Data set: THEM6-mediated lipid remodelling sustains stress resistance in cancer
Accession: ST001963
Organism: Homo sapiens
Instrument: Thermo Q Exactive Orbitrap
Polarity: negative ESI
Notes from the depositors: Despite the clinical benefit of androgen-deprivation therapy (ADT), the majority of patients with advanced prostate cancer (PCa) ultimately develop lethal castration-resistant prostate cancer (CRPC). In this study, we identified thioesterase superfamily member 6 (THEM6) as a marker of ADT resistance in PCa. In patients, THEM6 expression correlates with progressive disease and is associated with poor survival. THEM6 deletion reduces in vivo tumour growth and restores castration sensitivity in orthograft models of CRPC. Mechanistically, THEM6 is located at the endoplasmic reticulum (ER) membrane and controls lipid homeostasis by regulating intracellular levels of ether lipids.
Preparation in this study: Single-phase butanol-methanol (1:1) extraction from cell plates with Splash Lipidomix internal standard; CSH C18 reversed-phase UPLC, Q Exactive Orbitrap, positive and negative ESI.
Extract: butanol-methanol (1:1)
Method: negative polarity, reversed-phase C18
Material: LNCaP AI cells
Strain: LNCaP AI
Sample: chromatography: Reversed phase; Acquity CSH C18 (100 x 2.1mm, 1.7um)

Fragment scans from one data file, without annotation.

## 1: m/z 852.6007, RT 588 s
78.9588 306
96.9605 147
96.9697 999
305.2484 77
306.2519 86
307.2599 19
333.2807 189
334.2837 236
335.2857 130
452.2102 16
541.5552 20
708.4698 21
754.5699 144

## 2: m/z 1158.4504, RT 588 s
96.9700 149
97.8982 96
156.1866 114
198.9185 426
203.8165 83
216.9291 999
281.2484 669
283.2643 132
314.9063 147
443.3995 89
641.3215 117
744.5605 433
864.5103 826
1049.3547 100

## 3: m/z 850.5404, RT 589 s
78.9586 18
96.9697 30
140.0116 35
196.0378 22
305.2490 242
307.2647 25
333.2804 999
334.2833 38
418.2725 39
436.2837 93
464.3155 28
752.5630 294
753.5692 20

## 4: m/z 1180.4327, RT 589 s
96.9692 117
145.8726 102
216.8680 107
216.9279 255
281.2482 999
300.8657 536
318.8771 242
334.8546 104
336.8856 206
744.5591 469
864.5369 148
935.2004 121
948.9387 122
966.4722 402

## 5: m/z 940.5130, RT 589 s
86.9937 46
96.9697 191
124.0767 46
210.2296 50
219.7524 56
281.2489 999
283.2649 324
493.7757 57
529.8083 52
657.0543 56
716.2791 53
717.7016 50
744.5587 694
755.5591 53

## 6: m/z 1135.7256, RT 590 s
78.9586 237
152.9959 999
227.2017 55
253.2175 416
264.7281 36
279.2318 51
281.2489 322
389.2113 120
407.2209 274
417.2377 38
435.2517 63
671.4666 155
753.4827 33
1135.7246 349

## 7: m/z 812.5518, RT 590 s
89.0908 18
180.7906 20
214.7671 18
229.7551 17
267.2330 106
281.2486 999
283.2650 292
295.2654 26
311.9905 24
714.5474 104
744.5574 168

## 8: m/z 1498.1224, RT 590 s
105.9070 56
118.1281 68
281.2491 802
283.2644 269
333.2795 999
744.5574 416
752.5635 556

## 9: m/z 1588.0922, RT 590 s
133.9288 28
151.8589 30
161.3468 29
199.1901 36
276.8292 35
281.2489 999
283.2641 253
341.0898 38
592.6036 51
613.4789 50
649.7819 50
733.0653 44
744.5568 802
818.9731 56

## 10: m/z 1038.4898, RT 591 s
78.9583 141
96.9693 151
176.9358 235
194.9462 280
281.2489 999
466.1790 153
594.0428 133
647.7742 139
729.8147 143
744.5556 816
802.6898 149
960.0198 135

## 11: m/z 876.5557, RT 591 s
84.9666 21
96.9694 32
181.0141 22
194.7901 23
333.2802 999
440.0974 25
462.2994 89
590.8127 24
775.1298 32
778.5844 235

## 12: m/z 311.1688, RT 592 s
149.0974 7
183.0125 30
244.8447 6
311.1691 999

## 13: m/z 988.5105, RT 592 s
78.9589 49
96.9695 202
141.0087 67
235.1063 56
279.2693 55
281.2487 999
309.2802 415
389.9625 55
543.2149 61
718.2106 58
752.2456 70
770.5726 388
890.5439 105

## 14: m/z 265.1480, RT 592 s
96.9601 275
265.1481 999

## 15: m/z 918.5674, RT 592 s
215.9611 88
260.1545 80
303.2334 999
337.3106 532
358.6688 79
392.1114 73
728.2509 114
820.5946 323

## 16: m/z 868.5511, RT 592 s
78.9589 45
96.9695 42
140.0120 24
152.9960 75
279.2325 34
281.2488 999
282.2531 24
307.2659 26
309.2804 464
337.3109 45
365.3433 72
506.3231 33
770.5745 307
781.5775 49

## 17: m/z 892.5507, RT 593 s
78.9585 64
96.9696 368
225.2326 68
259.2422 64
303.2336 999
311.2960 684
794.5776 357
840.0154 67

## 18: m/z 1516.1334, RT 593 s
167.9156 138
204.7467 127
213.0874 147
267.8148 113
281.2485 999
283.2647 147
366.0316 135
386.3365 136
432.0186 147
699.0118 153
770.5714 195

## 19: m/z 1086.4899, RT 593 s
78.9588 495
96.9697 999
198.9185 125
216.9280 316
281.2485 606
309.2788 274
315.2625 80
435.2094 82
586.8408 94
770.5743 289
876.4081 98
878.7193 81
890.5393 448
972.3277 88

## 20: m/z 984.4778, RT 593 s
96.9697 182
198.9187 157
281.2498 999
283.2646 531
549.9216 154
558.2538 188
576.9109 176
592.0732 142
630.5127 135
722.3572 142
744.5565 522

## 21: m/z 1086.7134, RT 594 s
78.9586 531
96.9696 999
198.9181 82
216.9285 195
281.2480 249
298.7263 43
309.2794 81
442.4193 38
535.5234 42
594.1857 42
770.5748 136
853.8608 40
855.7004 43
890.5422 251

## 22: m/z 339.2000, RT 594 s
90.0688 17
97.1297 18
148.1750 19
169.1378 20
183.0130 29
198.2001 17
199.9174 19
339.2003 999

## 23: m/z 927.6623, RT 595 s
78.9586 361
96.9696 999
168.0428 59
383.9832 55
517.3959 48
595.1414 52
815.6680 237

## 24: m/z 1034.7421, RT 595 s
88.1082 450
89.0244 719
96.9695 999
231.2082 568
253.3062 525
412.9902 504
439.7133 471
543.0051 502
547.2902 521
988.7408 992

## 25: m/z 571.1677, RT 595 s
78.9588 36
78.9634 20
86.0503 21
99.0202 28
273.0807 29
300.8662 25
315.9055 24
346.8007 24
436.7934 33
450.6785 26
473.1897 999
491.1969 83

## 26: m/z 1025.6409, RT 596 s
78.9587 348
96.9696 999
194.9467 69
214.9485 49
273.2046 55
500.8981 56
580.6271 73
815.6674 286
927.6628 308
931.1716 69

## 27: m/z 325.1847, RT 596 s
104.8523 6
132.8662 6
183.0129 34
189.0378 7
325.1846 999

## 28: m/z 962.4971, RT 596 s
69.0684 78
78.9588 89
95.9916 79
96.9696 377
112.9122 62
166.0332 61
189.1886 68
271.3345 86
281.2491 999
283.2648 168
326.7604 72
576.2147 85
744.5571 375
864.5156 163

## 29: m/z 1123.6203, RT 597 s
78.9588 404
96.9697 999
194.9470 135
317.3110 112
366.8476 127
391.7521 115
427.5085 110
762.4858 153
815.6623 161
857.7369 144
882.2825 136
927.6636 411
960.0176 122

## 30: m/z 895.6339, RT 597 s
78.9587 449
96.9696 999
152.9963 82
183.0722 62
223.9989 51
281.2482 418
282.2520 232
335.2966 222
336.3036 80
511.7378 58
519.7868 68
859.0934 64

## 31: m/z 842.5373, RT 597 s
78.9589 101
96.9697 88
152.9960 180
253.2165 50
279.2332 102
281.2489 999
283.2643 309
305.2490 475
337.3104 70
339.3271 316
475.3193 90
744.5575 206
755.5632 115
782.6100 120

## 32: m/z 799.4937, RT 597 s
78.9588 165
152.9961 701
198.8552 126
222.8909 140
281.2495 541
283.2639 999
309.2791 208
342.2644 132
366.7266 152
390.9433 126
419.2570 199
606.9252 141
611.4459 149
701.5165 248

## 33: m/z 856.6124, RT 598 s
78.9590 145
96.9696 339
152.9956 628
267.8098 162
281.2482 287
351.3265 999
387.9924 171
424.4398 172
429.5161 179
501.3334 201
532.6435 166
655.6927 179
657.5254 210
769.5865 294

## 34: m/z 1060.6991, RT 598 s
78.9588 428
88.8997 77
93.0529 72
96.9697 999
216.9284 357
281.2486 339
409.6559 76
619.8856 93
663.2684 98
744.5607 99
864.5362 146
897.5874 105

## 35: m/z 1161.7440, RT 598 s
96.9692 47
152.9960 999
253.2165 284
279.2328 180
281.2485 270
389.2063 42
407.2209 71
433.2361 143
671.4671 54
697.4935 56
767.4181 45
947.4417 43
1076.3787 42
1161.7502 267

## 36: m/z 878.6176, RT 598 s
78.9589 208
96.9696 999
331.8007 176
333.2801 300
498.2861 156
530.7336 145
754.0317 164
848.9902 202

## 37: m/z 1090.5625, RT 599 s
78.9587 440
96.9696 999
176.9359 333
194.9461 364
424.8559 100

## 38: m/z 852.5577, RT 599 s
96.9693 104
152.8262 85
153.8450 77
203.0441 99
282.9053 82
333.2803 999
456.6667 86
644.9639 93
680.2395 98
754.5771 360

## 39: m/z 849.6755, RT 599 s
78.9586 430
168.0433 917
305.2485 422
313.9767 107
449.4545 115
639.2986 119
789.6526 999

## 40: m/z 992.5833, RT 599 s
69.9890 54
78.9588 286
96.9697 999
176.9360 74
200.9407 68
281.2469 82
336.2209 75
407.3320 75
515.0507 74
607.1346 68
869.2321 82
983.0715 74

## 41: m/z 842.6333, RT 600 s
96.9695 112
152.9959 215
253.2180 133
279.2339 137
281.2489 999
283.2646 272
305.2494 902
337.3111 92
339.3265 321
475.3186 93
494.3643 136
744.5566 244
755.5624 123
782.6082 161

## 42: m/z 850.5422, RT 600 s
78.9588 42
96.9696 34
140.0119 20
168.0433 44
305.2490 999
306.2525 39
333.2810 20
446.3047 41
464.3159 103
578.9949 11
752.5655 223
753.5745 12
789.6602 13
790.6581 21

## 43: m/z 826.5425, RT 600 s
136.8868 38
281.2490 999
283.2657 48
425.1353 35
425.4019 39
728.5638 306

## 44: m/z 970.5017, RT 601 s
78.9586 153
96.9694 141
127.1157 37
198.9176 76
305.2487 999
343.2568 34
464.3148 134
721.8795 44
752.5630 414
775.7637 43
872.5235 176

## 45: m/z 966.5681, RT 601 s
70.0709 53
78.9590 402
96.9696 999
176.9364 127
194.9468 83
208.9546 51
227.2774 59
246.7278 64
268.7402 49
283.2647 77
290.8503 59
307.2640 331
495.7846 60
589.4445 67

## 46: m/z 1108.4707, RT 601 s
96.9694 218
198.9179 238
216.9274 241
283.2643 219
300.8658 393
307.2638 999
318.8789 387
327.1039 190
356.1902 188
403.0242 223
508.2628 186
623.5463 195
770.5745 311
992.4829 241

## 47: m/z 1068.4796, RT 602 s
78.9588 136
96.9696 220
111.0089 38
198.9178 340
216.9284 526
305.2489 999
398.7130 40
464.3127 149
515.0662 42
535.4196 48
618.9819 48
752.5643 568
872.5245 591
959.1729 42

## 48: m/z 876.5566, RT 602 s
78.9587 51
305.2489 284
317.2031 32
331.2647 999
333.2811 66
355.8380 30
460.7968 32
464.3142 142
549.3984 31
643.0148 33
759.1908 34
778.5746 454
801.6869 34
816.6750 58

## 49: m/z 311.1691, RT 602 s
183.0119 23
227.8697 5
294.8176 6
311.1691 999

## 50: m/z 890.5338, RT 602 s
95.0076 70
96.9697 91
173.2261 74
192.0624 69
283.2642 288
307.2644 999
770.5681 141
782.9570 76

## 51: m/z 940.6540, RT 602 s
78.9588 371
80.9404 13
89.0245 19
96.9697 999
121.1430 13
230.7599 11
559.8091 14
694.3010 15
780.3240 15

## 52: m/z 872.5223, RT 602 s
78.9588 19
96.9696 70
196.0394 19
281.2502 62
305.2491 999
446.3026 35
464.3152 121
548.6539 20
752.5609 191

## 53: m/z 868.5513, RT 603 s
78.9587 68
96.9696 154
140.0120 26
152.9963 39
253.2164 27
279.2339 24
281.2484 47
283.2644 334
307.2646 999
308.2680 27
339.3277 26
480.3114 32
770.5734 248
771.5782 25

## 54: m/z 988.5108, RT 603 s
78.9589 110
83.8964 48
96.9697 270
163.9906 58
198.9179 220
283.2635 367
307.2655 999
770.5746 656
846.8520 64
890.5370 246

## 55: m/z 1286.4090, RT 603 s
216.9285 220
300.8665 660
305.2482 802
318.8784 844
336.8879 999
751.4799 130
752.5706 519
974.4683 470
992.4908 225
1026.9543 152
1045.4668 150

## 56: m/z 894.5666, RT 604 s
78.9584 37
90.8804 35
96.9696 177
107.9289 36
152.9954 78
279.2332 247
281.2488 207
303.2801 34
307.2646 999
309.2809 372
335.2981 58
337.3132 72
475.1226 37
796.5842 368

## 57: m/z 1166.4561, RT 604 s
96.9696 147
198.9184 395
216.9282 999
305.2492 742
314.9049 202
540.9581 100
596.2134 113
649.4487 90
752.5612 505
872.5201 953

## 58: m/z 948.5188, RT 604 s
93.0444 80
96.9695 158
168.2120 80
305.2481 999
464.3163 114
752.5643 769

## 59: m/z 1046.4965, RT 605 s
176.9358 420
194.9470 484
218.9268 229
305.2487 999
752.5621 860

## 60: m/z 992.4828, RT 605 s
70.1003 60
78.9590 116
96.9696 170
100.0648 58
141.1816 73
198.9181 88
256.8503 70
305.2487 999
409.3333 84
598.3534 74
625.8242 79
752.5629 154
854.5416 75

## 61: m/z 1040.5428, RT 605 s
78.9587 328
96.9695 999
157.9300 50
176.9365 120
194.9478 206
233.0445 54
639.0897 60
836.1979 64
844.5954 77

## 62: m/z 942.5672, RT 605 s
78.9588 264
96.9697 999
176.9366 150
186.8989 27
194.9473 52
279.1775 32
378.1332 29
492.7457 29
501.7426 30
541.4109 35

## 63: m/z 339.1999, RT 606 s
118.9812 26
304.9433 28
339.1999 999

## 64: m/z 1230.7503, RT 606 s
91.3158 254
96.9696 999
98.7998 98
101.5334 84
101.8790 89
109.1302 103
116.3335 92
210.5238 99

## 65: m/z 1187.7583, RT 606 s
152.9963 999
198.9182 88
216.9286 145
279.2329 416
281.2486 189
305.2483 129
486.8267 84
685.7526 124
697.4856 112
702.6168 100
784.3553 102
840.8690 96
974.4762 117
1187.7522 344

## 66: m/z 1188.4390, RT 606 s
96.9697 129
152.9963 999
216.9282 114
271.0459 83
279.2332 356
281.2486 95
300.8670 106
305.2482 421
318.8770 135
336.8883 149
433.2390 93
752.5658 265
974.4650 142
1049.1271 88

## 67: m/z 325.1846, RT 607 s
119.0009 6
183.0119 23
257.1748 6
325.1845 999

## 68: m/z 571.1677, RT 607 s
67.0412 18
78.9589 22
79.9715 23
116.9116 23
436.7910 37
473.1900 999
491.2052 27
527.1212 28

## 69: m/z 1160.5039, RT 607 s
96.9698 297
176.9369 116
194.9473 83
198.9180 591
216.9285 999
314.9059 149
344.9899 77

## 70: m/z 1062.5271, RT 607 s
96.9695 596
115.1525 131
198.9182 454
216.9291 999
236.1219 126
280.3514 126
289.0205 119
428.1285 110
545.6030 143
644.8451 143

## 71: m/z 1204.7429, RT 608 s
96.9696 999
306.2576 84
426.6609 88
1018.4315 113
1092.8462 97

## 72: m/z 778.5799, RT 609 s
56.9033 133
195.1983 178
305.2496 999
331.2654 673
404.7698 180
433.3686 205
552.1496 181
716.8038 218
718.2021 218

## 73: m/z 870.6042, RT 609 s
78.9587 273
88.9426 19
92.0289 23
96.9697 999
225.7808 22
442.8082 29
455.5368 24
458.2151 26
460.8142 28
576.8074 29
798.6593 25
858.3794 26

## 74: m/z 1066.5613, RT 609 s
78.9589 345
96.9696 999
176.9365 269
186.2027 41
194.9466 233
870.6023 261

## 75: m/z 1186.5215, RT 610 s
83.0459 56
96.9695 359
104.1219 48
176.9362 62
194.9471 105
198.9183 531
216.9287 999
314.9042 114
373.1350 53
719.1934 79
752.2224 62

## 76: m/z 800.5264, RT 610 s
78.9589 21
96.9699 15
255.2333 999
256.2345 12
264.9936 12
446.3057 24
464.3131 89
468.0247 13
480.9861 13
520.4946 11
701.1085 11
702.5471 206
715.9373 11
754.7271 14

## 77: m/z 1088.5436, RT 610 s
78.9586 266
96.9694 470
176.9367 68
194.9460 66
198.9182 652
216.9285 999
441.9934 68
790.0989 81

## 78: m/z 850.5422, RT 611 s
61.9874 36
106.0714 43
137.1647 35
146.0687 40
305.2486 999
460.4681 45
464.3147 162
542.2249 46
671.2452 54
752.5604 224
763.5316 52

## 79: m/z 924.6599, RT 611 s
78.9588 393
91.3247 35
96.9696 999
235.1871 10

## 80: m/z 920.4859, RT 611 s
78.9589 106
96.9599 58
96.9697 326
198.9203 62
216.9290 59
255.2081 70
255.2332 999
281.2501 97
305.2478 69
307.2661 221
374.3008 61
702.5445 285
822.4924 97
870.7542 67

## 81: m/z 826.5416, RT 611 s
78.9588 24
96.9693 25
140.0114 22
255.2335 67
281.2487 978
309.2805 999
310.2844 54
418.2743 31
436.2834 74
446.3062 23
464.3158 70
692.7119 17
728.5622 545
745.5043 17

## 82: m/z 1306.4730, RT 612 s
163.1288 150
300.8664 867
318.8769 882
336.8864 999
410.1265 196
898.6767 215
1199.4479 182
1203.9750 206

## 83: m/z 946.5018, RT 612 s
71.9302 43
78.9587 90
96.9696 327
198.9182 99
216.9284 114
267.7316 53
281.2486 999
309.2807 569
390.9209 53
649.7648 53
728.5620 470
848.5236 299
888.1635 58

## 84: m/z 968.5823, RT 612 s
73.0959 30
78.9587 388
81.0917 31
96.9696 999
121.8571 33
176.9362 198
194.9470 143
204.8521 36
238.8604 36
281.2483 201
309.2798 70
378.2329 45
728.5621 61
841.4018 44

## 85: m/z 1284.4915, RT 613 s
96.9695 277
198.9182 318
216.9290 999
235.0169 130
438.8306 175
512.3450 133
728.5694 150
1093.0906 175
1201.8835 149
1257.1876 167

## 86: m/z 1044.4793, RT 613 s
78.9588 141
96.9696 445
116.8360 59
198.9186 567
216.9284 658
281.2494 999
309.2801 122
355.1895 68
462.6542 61
540.0208 68
728.5629 316
848.5211 605

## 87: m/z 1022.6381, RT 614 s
78.9589 322
96.9695 999
176.9357 94
181.9594 48
194.9465 240
281.2493 61
289.3592 47
306.9506 51
366.4385 59
518.1805 48
550.3985 52
728.5631 188

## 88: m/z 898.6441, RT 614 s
78.9588 299
96.9696 999
781.2772 11
888.5571 10

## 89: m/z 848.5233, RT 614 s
96.9697 106
119.0347 27
281.2201 54
281.2490 999
309.2787 65
325.8053 28
446.3043 28
456.8475 47
464.3147 59
545.7379 28
699.7359 34
728.5695 207
758.8595 31
848.5228 40

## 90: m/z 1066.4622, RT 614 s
78.9587 284
96.9697 968
176.9359 115
194.9467 84
198.9184 143
216.9285 120
281.2483 999
300.8657 131
318.8759 116
541.7841 78
728.5625 482
848.5161 185
870.5916 108
950.4800 137

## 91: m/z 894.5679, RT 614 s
78.9587 17
96.9696 47
140.0121 17
283.2645 311
333.2804 999
334.2831 30
339.3276 10
480.3087 37
796.5901 294
797.5998 24
866.5225 11
